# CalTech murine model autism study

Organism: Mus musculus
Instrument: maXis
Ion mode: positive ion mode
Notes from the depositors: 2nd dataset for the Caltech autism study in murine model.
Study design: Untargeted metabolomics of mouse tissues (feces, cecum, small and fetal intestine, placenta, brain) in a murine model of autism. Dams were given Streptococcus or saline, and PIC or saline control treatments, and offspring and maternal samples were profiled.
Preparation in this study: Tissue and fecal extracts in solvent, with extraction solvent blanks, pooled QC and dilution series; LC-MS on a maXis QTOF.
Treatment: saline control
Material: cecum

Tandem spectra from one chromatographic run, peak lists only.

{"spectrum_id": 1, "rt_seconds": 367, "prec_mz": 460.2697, "ions": [[119.085, 100], [415.211, 75], [460.270, 55], [135.081, 31], [281.139, 13], [416.213, 13], [438.235, 8], [457.370, 7], [441.336, 5], [120.087, 5], [107.086, 5], [458.377, 4], [149.132, 4], [121.101, 4], [187.147, 3], [145.101, 3]]}

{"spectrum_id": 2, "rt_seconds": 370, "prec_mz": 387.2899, "ions": [[369.283, 100], [173.132, 84], [371.251, 74], [337.245, 57], [370.292, 55], [132.065, 50], [355.257, 50], [369.227, 49], [95.086, 46], [353.254, 46], [107.085, 41], [164.146, 41], [231.184, 37], [324.289, 36], [368.173, 36], [109.104, 35], [163.081, 35], [195.008, 34], [167.104, 33], [319.239, 33], [367.265, 32], [143.088, 31]]}

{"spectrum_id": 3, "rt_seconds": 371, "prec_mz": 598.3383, "ions": [[208.061, 100], [162.055, 53], [355.265, 31], [190.050, 16], [209.066, 8], [598.338, 7], [356.268, 6], [163.060, 5], [580.338, 4], [562.318, 4], [191.053, 3], [462.267, 3]]}

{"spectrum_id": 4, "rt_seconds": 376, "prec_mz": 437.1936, "ions": [[437.194, 100], [121.100, 4], [435.337, 3], [173.130, 2], [189.165, 2], [297.251, 2], [145.098, 2], [161.130, 2], [357.249, 2], [147.114, 2], [161.115, 2], [257.228, 2], [177.162, 2], [119.091, 2], [286.147, 2], [155.015, 1], [183.117, 1], [109.098, 1], [395.338, 1], [285.225, 1], [410.840, 1], [417.316, 1]]}

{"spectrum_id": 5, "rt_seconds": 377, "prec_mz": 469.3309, "ions": [[469.334, 100], [451.323, 62], [285.243, 46], [159.115, 36], [95.089, 32], [147.118, 32], [175.150, 31], [275.161, 30], [453.301, 26], [425.303, 22], [155.009, 22], [135.119, 21], [133.102, 20], [201.164, 20], [145.099, 20], [467.319, 20], [219.142, 20], [197.135, 19], [235.136, 18], [439.321, 17], [405.327, 17], [122.105, 16]]}

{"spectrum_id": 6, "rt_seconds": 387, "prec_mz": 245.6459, "ions": [[234.137, 100], [225.134, 35], [184.094, 33], [243.147, 27], [197.102, 25], [109.104, 22], [242.133, 19], [212.102, 17], [135.079, 15], [140.048, 14], [187.062, 14], [237.141, 14], [130.055, 13], [159.008, 13], [93.070, 12], [229.089, 12], [158.070, 12], [199.069, 11], [204.090, 11], [225.101, 11], [231.060, 11], [229.983, 11]]}

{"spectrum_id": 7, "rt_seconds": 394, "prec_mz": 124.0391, "ions": [[124.040, 100], [100.033, 6]]}

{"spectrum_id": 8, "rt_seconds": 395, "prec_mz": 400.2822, "ions": [[133.061, 100], [211.207, 10], [398.311, 8], [268.226, 8], [95.087, 8], [134.069, 6], [366.030, 6], [149.139, 6], [190.085, 6], [383.290, 5], [383.332, 5], [207.137, 5], [381.307, 5], [203.191, 5], [159.114, 5], [385.195, 5], [356.289, 5], [137.132, 5], [187.037, 5], [169.127, 4], [357.283, 4], [316.174, 4]]}

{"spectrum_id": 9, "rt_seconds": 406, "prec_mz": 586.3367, "ions": [[586.333, 100], [252.270, 56], [286.070, 48], [561.307, 31], [515.308, 28], [494.282, 20], [562.315, 16], [533.313, 15], [516.305, 13], [495.294, 13], [497.284, 10], [207.007, 9], [579.318, 9], [479.287, 9], [243.031, 8], [147.063, 7], [584.388, 7], [286.034, 7], [166.027, 7], [287.083, 6], [568.356, 6], [253.271, 6]]}

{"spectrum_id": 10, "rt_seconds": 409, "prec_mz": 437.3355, "ions": [[383.292, 100], [155.009, 90], [401.303, 88], [229.049, 43], [437.338, 43], [384.299, 26], [264.269, 23], [173.020, 21], [205.195, 19], [189.161, 19], [201.165, 17], [337.251, 16], [402.300, 16], [159.118, 15], [173.135, 15], [282.278, 15], [203.178, 13], [98.984, 13], [149.134, 13], [227.180, 12], [199.149, 11], [247.170, 11]]}

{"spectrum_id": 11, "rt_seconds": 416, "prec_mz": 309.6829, "ions": [[298.175, 100], [298.679, 33], [288.681, 27], [307.180, 18], [296.171, 17], [248.144, 15], [289.172, 14], [299.180, 12], [257.153, 11], [287.171, 11], [300.193, 11], [266.152, 8], [220.111, 8], [135.117, 7], [275.165, 6], [216.109, 6], [239.139, 6], [182.097, 6], [226.148, 5], [234.146, 5], [305.105, 5], [97.065, 5]]}

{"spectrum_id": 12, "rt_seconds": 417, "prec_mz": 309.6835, "ions": [[298.176, 100], [307.179, 63], [288.684, 35], [189.166, 22], [298.674, 20], [296.172, 19], [266.153, 18], [257.147, 17], [239.131, 17], [248.148, 16], [287.176, 16], [289.183, 15], [258.158, 13], [307.683, 12], [249.159, 12], [173.135, 11], [253.160, 11], [299.178, 10], [307.741, 10], [153.095, 9], [283.159, 9], [273.173, 9]]}

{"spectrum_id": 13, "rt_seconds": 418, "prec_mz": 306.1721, "ions": [[306.174, 100], [295.169, 74], [304.297, 59], [251.149, 57], [283.155, 55], [294.163, 49], [304.174, 46], [121.105, 42], [176.159, 36], [185.131, 32], [245.156, 32], [299.144, 32], [281.159, 30], [273.108, 29], [298.184, 29], [233.017, 28], [295.885, 28], [79.056, 27], [195.110, 27], [180.024, 26], [302.145, 26], [154.997, 25]]}

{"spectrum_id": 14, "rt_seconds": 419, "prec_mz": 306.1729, "ions": [[283.156, 100], [294.157, 48], [282.155, 32], [297.172, 28], [97.062, 27], [79.056, 26], [304.303, 25], [121.102, 24], [131.974, 20], [91.059, 17], [275.159, 17], [306.177, 17], [109.079, 17], [185.065, 16], [240.130, 16], [271.244, 16], [286.149, 15], [285.156, 15], [179.062, 14], [241.088, 14], [156.019, 14], [125.093, 13]]}

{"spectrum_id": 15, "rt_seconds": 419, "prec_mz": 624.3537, "ions": [[624.351, 100], [286.069, 63], [290.284, 33], [532.303, 29], [622.028, 23], [207.006, 10], [388.260, 10], [243.029, 7], [268.057, 7], [308.291, 7], [317.069, 6], [291.284, 6], [533.306, 6], [184.036, 6], [287.071, 5], [606.356, 3], [430.272, 3], [142.024, 3], [127.039, 3], [607.357, 3], [86.059, 3], [621.923, 2]]}

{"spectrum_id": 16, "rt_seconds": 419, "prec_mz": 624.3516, "ions": [[624.351, 100], [286.068, 66], [532.301, 17], [290.285, 16], [622.027, 15], [243.026, 8], [287.073, 7], [207.004, 6], [533.308, 5], [308.293, 4], [225.013, 4], [317.061, 4], [388.260, 4], [291.289, 3], [606.341, 3], [268.052, 3]]}

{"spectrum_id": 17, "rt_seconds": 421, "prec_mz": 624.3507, "ions": [[624.350, 100], [286.067, 73], [532.302, 20], [622.029, 19], [290.286, 14], [243.027, 7], [287.071, 5], [317.066, 4], [533.305, 4], [225.015, 4], [207.005, 3], [288.075, 3], [308.293, 3], [606.336, 2], [184.040, 2], [291.290, 2]]}

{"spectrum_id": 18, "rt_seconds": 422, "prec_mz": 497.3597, "ions": [[497.353, 100], [495.311, 66], [457.370, 44], [313.270, 38], [439.315, 19], [457.336, 16], [455.309, 16], [422.316, 15], [495.215, 15], [189.129, 15], [399.328, 15], [175.150, 14], [440.330, 14], [439.364, 14], [339.230, 14], [399.207, 13], [101.069, 12], [189.166, 12], [459.354, 12], [161.131, 12], [155.014, 11], [215.179, 11]]}

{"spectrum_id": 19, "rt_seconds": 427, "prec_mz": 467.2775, "ions": [[155.011, 100], [173.021, 53], [467.275, 48], [229.046, 41], [98.984, 28], [247.056, 24], [149.095, 14], [189.129, 12], [411.355, 11], [393.249, 5], [230.052, 5], [81.070, 5], [396.187, 5], [465.290, 5], [121.101, 5], [95.086, 4], [116.996, 4], [221.228, 4], [259.244, 4], [201.167, 4], [177.166, 4], [464.251, 4]]}

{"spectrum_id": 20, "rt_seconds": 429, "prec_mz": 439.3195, "ions": [[439.325, 100], [177.164, 68], [133.101, 62], [173.132, 53], [147.118, 52], [395.322, 49], [187.148, 49], [217.157, 45], [145.103, 43], [313.255, 39], [109.102, 38], [135.112, 38], [161.133, 37], [357.241, 36], [203.179, 35], [201.161, 35], [95.084, 33], [217.202, 33], [233.155, 32], [189.165, 31], [205.195, 30], [119.087, 27]]}

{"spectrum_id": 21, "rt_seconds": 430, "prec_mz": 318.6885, "ions": [[226.150, 100], [244.157, 99], [257.149, 95], [235.147, 86], [266.156, 81], [275.155, 71], [149.131, 69], [177.164, 59], [275.135, 57], [217.142, 48], [266.136, 48], [211.145, 45], [119.083, 43], [287.167, 43], [269.154, 42], [305.665, 42], [283.248, 41], [261.119, 39], [307.170, 39], [97.989, 35], [239.141, 35], [265.956, 35]]}

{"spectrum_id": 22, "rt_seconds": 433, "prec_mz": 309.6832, "ions": [[266.154, 100], [257.148, 41], [278.163, 34], [267.155, 28], [269.162, 24], [121.098, 21], [275.158, 17], [238.126, 16], [177.162, 15], [226.149, 14], [268.147, 14], [249.118, 14], [119.087, 14], [135.086, 14], [185.010, 13], [244.166, 13], [245.129, 13], [187.144, 12], [239.139, 12], [248.141, 12], [176.165, 11], [275.246, 11]]}

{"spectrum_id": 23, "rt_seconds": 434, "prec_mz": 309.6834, "ions": [[266.152, 100], [257.151, 59], [248.144, 36], [278.158, 31], [300.700, 23], [268.147, 22], [275.159, 16], [110.105, 15], [226.152, 14], [177.162, 13], [185.138, 13], [225.115, 12], [289.177, 12], [301.110, 12], [135.119, 12], [173.018, 12], [244.848, 11], [167.898, 11], [267.162, 11], [95.085, 10], [175.070, 10], [238.091, 10]]}

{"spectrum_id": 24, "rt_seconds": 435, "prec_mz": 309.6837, "ions": [[266.155, 100], [257.147, 59], [298.175, 36], [278.164, 30], [269.155, 22], [235.145, 20], [226.153, 18], [231.115, 15], [248.144, 14], [270.163, 13], [147.120, 13], [239.137, 12], [258.140, 11], [275.155, 11], [267.151, 11], [233.088, 10], [205.115, 10], [177.162, 10], [135.119, 8], [287.174, 8], [97.103, 8], [185.013, 8]]}

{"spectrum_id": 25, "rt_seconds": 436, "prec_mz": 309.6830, "ions": [[266.153, 100], [298.171, 98], [298.676, 67], [257.149, 49], [248.144, 42], [295.677, 39], [307.178, 25], [287.167, 23], [307.679, 21], [95.085, 20], [107.087, 19], [275.161, 19], [299.191, 17], [269.156, 15], [226.141, 15], [189.166, 15], [296.176, 14], [161.130, 14], [81.070, 12], [179.059, 12], [218.139, 12], [229.198, 12]]}

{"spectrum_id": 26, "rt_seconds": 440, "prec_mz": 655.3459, "ions": [[317.063, 100], [207.003, 27], [281.043, 15], [173.021, 14], [243.026, 13], [171.003, 8], [127.038, 7], [318.065, 7], [563.299, 6], [155.010, 5], [109.029, 5], [183.009, 3], [145.047, 3], [509.269, 3]]}

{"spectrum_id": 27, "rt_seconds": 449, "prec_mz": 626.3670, "ions": [[626.367, 100], [286.068, 57], [292.301, 51], [534.317, 24], [243.025, 13], [390.276, 11], [293.302, 8], [310.308, 7], [535.316, 7], [207.004, 5], [268.055, 5], [287.069, 4], [109.025, 4], [225.012, 3], [391.277, 3], [516.309, 3], [252.051, 3], [623.409, 2], [608.352, 2], [299.255, 2], [609.363, 2], [127.038, 2]]}

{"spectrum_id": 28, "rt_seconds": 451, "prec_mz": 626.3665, "ions": [[626.369, 100], [286.068, 98], [292.300, 40], [534.318, 24], [287.074, 15], [390.280, 9], [293.305, 8], [310.311, 7], [243.023, 7], [207.006, 7], [531.240, 5], [98.974, 5], [225.019, 5], [623.034, 5], [311.242, 5], [142.028, 4], [86.061, 4], [623.456, 4], [109.025, 4], [535.316, 4], [623.068, 4], [155.010, 3]]}

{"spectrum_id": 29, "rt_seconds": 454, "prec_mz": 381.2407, "ions": [[169.026, 100], [113.001, 22], [381.243, 12], [269.246, 12], [170.029, 5], [379.283, 5], [111.117, 4], [97.099, 4], [355.216, 3]]}

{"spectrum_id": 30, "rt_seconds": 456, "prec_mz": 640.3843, "ions": [[640.380, 100], [300.082, 52], [344.257, 28], [204.084, 18], [321.239, 17], [317.212, 13], [323.260, 12], [306.315, 10], [311.263, 10], [597.193, 10], [338.212, 9], [637.408, 9], [556.310, 9], [557.284, 9], [301.080, 9], [638.482, 8], [638.862, 7], [339.221, 7], [313.223, 7], [91.053, 6], [121.098, 6], [185.107, 6]]}

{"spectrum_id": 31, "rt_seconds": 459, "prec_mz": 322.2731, "ions": [[322.272, 100], [177.165, 29], [243.211, 27], [320.217, 27], [221.113, 24], [309.164, 23], [294.704, 22], [119.085, 21], [152.148, 21], [254.168, 20], [283.236, 20], [305.170, 20], [259.173, 20], [228.197, 18], [113.062, 18], [124.119, 18], [172.139, 18], [311.660, 18], [81.069, 17], [109.097, 17], [198.159, 17], [135.112, 16]]}

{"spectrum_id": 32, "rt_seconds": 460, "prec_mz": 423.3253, "ions": [[423.322, 100], [187.149, 51], [201.164, 49], [133.100, 44], [161.131, 44], [189.165, 40], [409.344, 39], [145.103, 39], [233.190, 33], [173.133, 32], [341.237, 32], [175.145, 31], [247.166, 31], [205.158, 30], [121.101, 29], [157.100, 29], [185.131, 29], [149.134, 27], [177.165, 26], [421.243, 25], [233.147, 24], [159.119, 23]]}

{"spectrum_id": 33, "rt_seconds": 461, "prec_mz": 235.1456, "ions": [[235.146, 100], [198.129, 60], [149.012, 41], [93.021, 26], [170.116, 16], [167.025, 13], [173.125, 12], [189.122, 12], [204.760, 11], [214.110, 11], [84.017, 11], [161.030, 8], [151.146, 8], [157.018, 7], [134.100, 7], [185.031, 7], [207.136, 7], [95.085, 6], [171.119, 6], [204.978, 6], [121.920, 6], [154.974, 6]]}

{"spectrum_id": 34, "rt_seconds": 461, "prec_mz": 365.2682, "ions": [[347.257, 100], [123.044, 67], [365.273, 61], [348.260, 18], [137.057, 11], [235.152, 10], [319.268, 9], [81.071, 8], [263.142, 8], [346.312, 7], [363.249, 7], [179.107, 7], [363.217, 7], [345.239, 6], [79.056, 6], [310.783, 6], [297.201, 6], [347.092, 5], [162.129, 5], [239.184, 5], [275.239, 5], [260.131, 5]]}

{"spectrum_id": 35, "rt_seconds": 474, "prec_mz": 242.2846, "ions": [[242.283, 100], [232.098, 12], [240.119, 7], [176.090, 7], [171.092, 6], [190.968, 6], [196.108, 6], [221.126, 6], [167.058, 6], [240.146, 5], [186.972, 5], [161.129, 5], [204.978, 5], [222.991, 5], [111.117, 4], [185.049, 4], [211.067, 3]]}

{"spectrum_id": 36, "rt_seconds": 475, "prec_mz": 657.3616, "ions": [[317.062, 100], [207.006, 30], [281.042, 14], [243.028, 11], [155.011, 10], [318.064, 10], [127.039, 8], [173.019, 8], [565.310, 7], [98.984, 6], [566.318, 6], [171.006, 5], [299.049, 5], [109.029, 5], [657.362, 4]]}

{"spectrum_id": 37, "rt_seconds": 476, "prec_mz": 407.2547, "ions": [[169.027, 100], [187.036, 64], [113.000, 54], [387.288, 12], [371.296, 11], [337.259, 10], [405.262, 10], [157.103, 10], [407.260, 10], [109.107, 9], [93.072, 9], [135.114, 8], [188.038, 8], [259.179, 7], [151.151, 7], [170.027, 6], [159.115, 6], [203.181, 6], [295.262, 5], [370.288, 5], [147.115, 5], [360.161, 5]]}

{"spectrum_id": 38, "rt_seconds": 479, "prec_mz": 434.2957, "ions": [[358.238, 100], [434.292, 90], [179.038, 68], [196.063, 65], [415.322, 38], [273.222, 28], [397.306, 28], [140.070, 20], [255.206, 20], [313.273, 19], [120.012, 19], [398.312, 16], [359.249, 15], [178.052, 15], [416.324, 14], [414.378, 13], [326.259, 12], [271.205, 12], [122.026, 11], [147.118, 11], [274.217, 11], [256.214, 11]]}

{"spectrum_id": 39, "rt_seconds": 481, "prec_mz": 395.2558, "ions": [[169.027, 100], [395.253, 22], [113.000, 22], [283.262, 11], [83.087, 8], [207.213, 6], [119.087, 6], [107.086, 5], [97.102, 5], [135.082, 4], [219.168, 4], [263.128, 4], [191.180, 3], [165.102, 3]]}

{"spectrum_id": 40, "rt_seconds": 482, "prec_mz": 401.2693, "ions": [[151.075, 100], [401.265, 53], [263.199, 18], [191.105, 13], [383.257, 10], [205.121, 7], [149.131, 6], [365.254, 6], [119.089, 4], [399.251, 4], [257.227, 4], [123.080, 4], [399.320, 4], [118.089, 3], [152.075, 3], [163.075, 3], [177.088, 3], [275.142, 3], [383.177, 3], [383.345, 3]]}

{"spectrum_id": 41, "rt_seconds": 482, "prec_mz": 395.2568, "ions": [[169.027, 100], [112.999, 32], [395.256, 22], [207.211, 13], [283.262, 9], [209.226, 6], [119.086, 6], [97.099, 6], [123.121, 5], [239.235, 5], [81.071, 4], [393.277, 3], [98.987, 3], [253.161, 3], [111.119, 3], [288.214, 3], [361.011, 3]]}

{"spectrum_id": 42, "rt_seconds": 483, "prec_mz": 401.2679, "ions": [[151.076, 100], [191.108, 30], [152.081, 20], [383.262, 18], [205.120, 16], [263.194, 14], [163.075, 13], [195.136, 12], [399.359, 10], [399.330, 9], [287.193, 9], [135.119, 8], [219.135, 8], [385.271, 7], [177.088, 7], [255.209, 7], [231.128, 7], [81.069, 7], [384.258, 7], [181.117, 7], [237.188, 7], [107.084, 6]]}

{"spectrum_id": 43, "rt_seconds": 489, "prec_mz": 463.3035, "ions": [[463.302, 100], [151.075, 4], [427.334, 2], [191.109, 2], [443.355, 2], [183.040, 2], [425.341, 2], [337.160, 2], [177.163, 1], [127.114, 1], [428.318, 1], [442.329, 1], [165.092, 1], [119.087, 1], [186.087, 1], [219.141, 1], [461.303, 1], [445.369, 1], [95.087, 1], [426.332, 1], [147.117, 1], [377.198, 1]]}

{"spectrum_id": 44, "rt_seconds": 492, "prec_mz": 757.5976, "ions": [[283.263, 100], [439.320, 40], [177.163, 22], [265.253, 20], [284.266, 17], [440.321, 13], [457.331, 10], [247.242, 7], [245.153, 6], [203.181, 5], [149.133, 5], [199.148, 5], [191.179, 4], [301.273, 4], [421.309, 4], [135.116, 4], [185.134, 4], [263.163, 4], [266.256, 4], [189.163, 3], [121.101, 3], [217.158, 3]]}

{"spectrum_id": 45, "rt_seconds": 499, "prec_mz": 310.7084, "ions": [[299.201, 100], [240.164, 62], [299.702, 37], [231.162, 26], [249.170, 18], [258.176, 12], [308.205, 12], [310.709, 12], [97.993, 10], [300.200, 10], [287.697, 9], [161.133, 8], [208.134, 7], [308.708, 7], [309.134, 6], [159.116, 6], [228.980, 6], [133.104, 5], [175.150, 5], [288.201, 5], [158.850, 5], [215.190, 4]]}

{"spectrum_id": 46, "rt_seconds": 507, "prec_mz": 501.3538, "ions": [[501.356, 100], [499.322, 71], [498.363, 11], [499.256, 10], [483.335, 5], [171.118, 5], [483.292, 4], [375.206, 4], [342.267, 4], [359.205, 4], [160.066, 4], [121.079, 4], [142.081, 3], [404.208, 3], [259.069, 3], [470.341, 3], [145.053, 3], [184.077, 3], [103.003, 3], [191.145, 3], [194.999, 3], [308.148, 3]]}

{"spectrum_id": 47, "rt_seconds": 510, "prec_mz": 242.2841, "ions": [[242.287, 100], [220.142, 15], [198.132, 8], [213.079, 8], [204.976, 6], [109.097, 6], [111.119, 6], [141.166, 6], [149.140, 5], [200.206, 5], [188.920, 5], [213.160, 5], [238.144, 5], [189.005, 4], [176.956, 4], [126.064, 3]]}

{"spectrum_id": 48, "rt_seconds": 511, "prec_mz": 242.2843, "ions": [[242.281, 100], [161.131, 11], [231.141, 11], [229.115, 8], [201.119, 7], [107.079, 6], [111.115, 6], [157.097, 6], [189.039, 6], [219.115, 6], [209.196, 5], [222.790, 4], [95.075, 4], [217.077, 4], [219.924, 4], [204.980, 4], [227.178, 4], [145.069, 3]]}

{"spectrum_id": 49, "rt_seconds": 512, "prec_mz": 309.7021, "ions": [[298.195, 100], [307.199, 28], [298.693, 22], [230.151, 17], [97.995, 16], [286.685, 16], [239.151, 15], [248.166, 14], [295.684, 12], [173.134, 11], [289.178, 10], [181.102, 10], [307.699, 9], [241.147, 8], [251.165, 8], [257.165, 8], [296.692, 8], [210.136, 7], [287.180, 7], [190.107, 7], [298.346, 7], [119.085, 6]]}

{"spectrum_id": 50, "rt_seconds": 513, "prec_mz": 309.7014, "ions": [[298.194, 100], [239.156, 37], [295.691, 29], [230.146, 28], [248.162, 26], [307.199, 24], [298.697, 22], [299.194, 21], [266.173, 14], [257.165, 14], [286.683, 10], [278.693, 10], [111.083, 8], [97.993, 8], [293.131, 7], [85.106, 7], [215.080, 7], [245.191, 6], [213.164, 6], [225.079, 6], [133.102, 6], [219.173, 5]]}

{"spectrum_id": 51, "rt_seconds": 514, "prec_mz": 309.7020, "ions": [[307.198, 100], [298.195, 99], [239.155, 74], [298.693, 62], [248.160, 40], [119.085, 39], [299.197, 39], [295.684, 37], [266.174, 34], [175.145, 31], [286.691, 30], [233.162, 25], [294.289, 24], [217.149, 22], [123.116, 22], [281.109, 19], [302.203, 18], [187.144, 17], [97.991, 17], [251.132, 16], [116.974, 15], [274.258, 14]]}

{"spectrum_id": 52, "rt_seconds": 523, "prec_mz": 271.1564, "ions": [[271.159, 100], [128.024, 22], [255.173, 21], [210.064, 20], [94.077, 20], [91.051, 19], [170.044, 18], [221.037, 18], [156.037, 18], [171.128, 18], [127.043, 16], [219.074, 16], [243.156, 15], [220.203, 13], [253.226, 13], [225.024, 11], [230.252, 11], [81.074, 9], [231.109, 9], [243.266, 6]]}

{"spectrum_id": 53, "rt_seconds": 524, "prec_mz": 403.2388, "ions": [[403.238, 100], [228.139, 14], [188.108, 10], [373.197, 9], [174.091, 5], [347.179, 4], [202.120, 4], [374.196, 4], [216.138, 4], [173.084, 4], [176.107, 3], [213.115, 3], [187.095, 3], [388.218, 3], [387.207, 3], [189.109, 3], [229.140, 3], [360.185, 2], [359.179, 2], [199.093, 2], [198.093, 2], [344.157, 2]]}

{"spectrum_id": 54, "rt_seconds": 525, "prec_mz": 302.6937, "ions": [[291.184, 100], [300.185, 41], [291.686, 40], [288.681, 38], [241.151, 28], [250.158, 13], [292.188, 13], [187.148, 10], [238.126, 10], [302.694, 10], [116.003, 10], [143.038, 10], [232.225, 9], [259.168, 9], [161.119, 9], [241.050, 8], [228.984, 8], [255.076, 8], [176.086, 8], [259.201, 8], [219.144, 7], [275.127, 7]]}

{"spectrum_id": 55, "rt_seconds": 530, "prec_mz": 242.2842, "ions": [[242.287, 100], [186.963, 14], [172.022, 8], [167.150, 7], [233.123, 7], [235.029, 7], [136.926, 7], [97.099, 6], [128.040, 6], [231.138, 6], [83.089, 6], [92.058, 5], [227.006, 5], [171.139, 5], [115.076, 5], [204.982, 5], [97.066, 5], [135.081, 5], [152.962, 5], [118.922, 4], [205.183, 4], [222.137, 4]]}

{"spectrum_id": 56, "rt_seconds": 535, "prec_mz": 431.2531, "ions": [[431.254, 100], [429.338, 5], [169.027, 5], [191.011, 4], [429.375, 3], [335.190, 3], [338.269, 3], [337.273, 3], [123.039, 3], [385.313, 3], [95.085, 2], [412.808, 2], [279.231, 2], [401.739, 2], [411.373, 2], [165.095, 2], [194.166, 2], [297.242, 2], [382.279, 2], [249.178, 2], [311.274, 2], [187.030, 2]]}

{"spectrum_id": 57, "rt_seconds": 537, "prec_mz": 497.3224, "ions": [[497.325, 100], [155.010, 84], [229.047, 63], [173.022, 34], [495.342, 17], [423.294, 14], [98.985, 12], [303.185, 6], [477.253, 5], [495.404, 5], [257.157, 5], [480.305, 4], [249.254, 4], [156.017, 4], [111.115, 3], [476.348, 3], [495.256, 3], [459.819, 3], [97.099, 3], [123.106, 3], [126.136, 3], [203.189, 3]]}

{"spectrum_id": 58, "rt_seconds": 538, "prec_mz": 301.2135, "ions": [[301.210, 100], [272.296, 36], [282.278, 17], [283.279, 11], [273.298, 10], [133.102, 9], [175.132, 9], [189.159, 7], [107.084, 7], [263.245, 7], [291.190, 7], [295.179, 6], [135.112, 6], [109.102, 5], [191.151, 5], [213.137, 5], [123.115, 5], [219.215, 5], [241.162, 5], [281.214, 5], [161.008, 5], [167.138, 5]]}

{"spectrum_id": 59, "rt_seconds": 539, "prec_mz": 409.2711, "ions": [[169.026, 100], [389.306, 33], [113.000, 28], [407.316, 22], [409.270, 21], [123.045, 15], [297.277, 13], [97.102, 10], [390.310, 8], [125.134, 4], [170.030, 4], [298.282, 4], [221.227, 3]]}

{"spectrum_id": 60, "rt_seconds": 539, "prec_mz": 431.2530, "ions": [[431.251, 100], [151.075, 63], [191.004, 8], [247.244, 8], [112.998, 7], [169.027, 5], [123.045, 5], [411.356, 5], [152.080, 5], [429.312, 5], [309.147, 4], [187.038, 4], [429.267, 4], [265.240, 3], [134.983, 3], [151.045, 3], [191.088, 3], [84.050, 3], [81.066, 3], [314.194, 3], [365.055, 3], [137.101, 3]]}

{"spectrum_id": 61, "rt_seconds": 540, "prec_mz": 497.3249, "ions": [[497.326, 100], [155.010, 80], [229.046, 31], [173.020, 26], [98.984, 13], [495.346, 11], [95.084, 11], [169.026, 10], [495.312, 9], [423.292, 8], [156.014, 6], [325.307, 5], [424.286, 5], [435.305, 4], [97.095, 4], [324.261, 4], [477.295, 4], [135.115, 4], [218.163, 3], [454.333, 3], [98.964, 3], [125.135, 3]]}

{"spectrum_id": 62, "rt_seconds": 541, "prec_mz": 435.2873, "ions": [[169.025, 100], [113.000, 39], [187.035, 24], [435.288, 18], [249.262, 8], [151.075, 7], [305.281, 5], [95.085, 5], [81.070, 4], [111.115, 4], [123.117, 4], [433.261, 4], [121.102, 4], [417.335, 4], [151.149, 4], [137.132, 3]]}

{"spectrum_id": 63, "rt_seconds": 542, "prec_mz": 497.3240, "ions": [[497.324, 100], [155.011, 95], [229.045, 61], [173.020, 29], [98.985, 28], [495.330, 12], [495.364, 10], [97.105, 8], [479.339, 8], [81.073, 8], [156.009, 8], [169.021, 7], [458.336, 7], [423.288, 7], [325.312, 6], [249.254, 5], [444.121, 5], [480.351, 5], [266.283, 5], [324.247, 5], [435.267, 5], [139.977, 4]]}
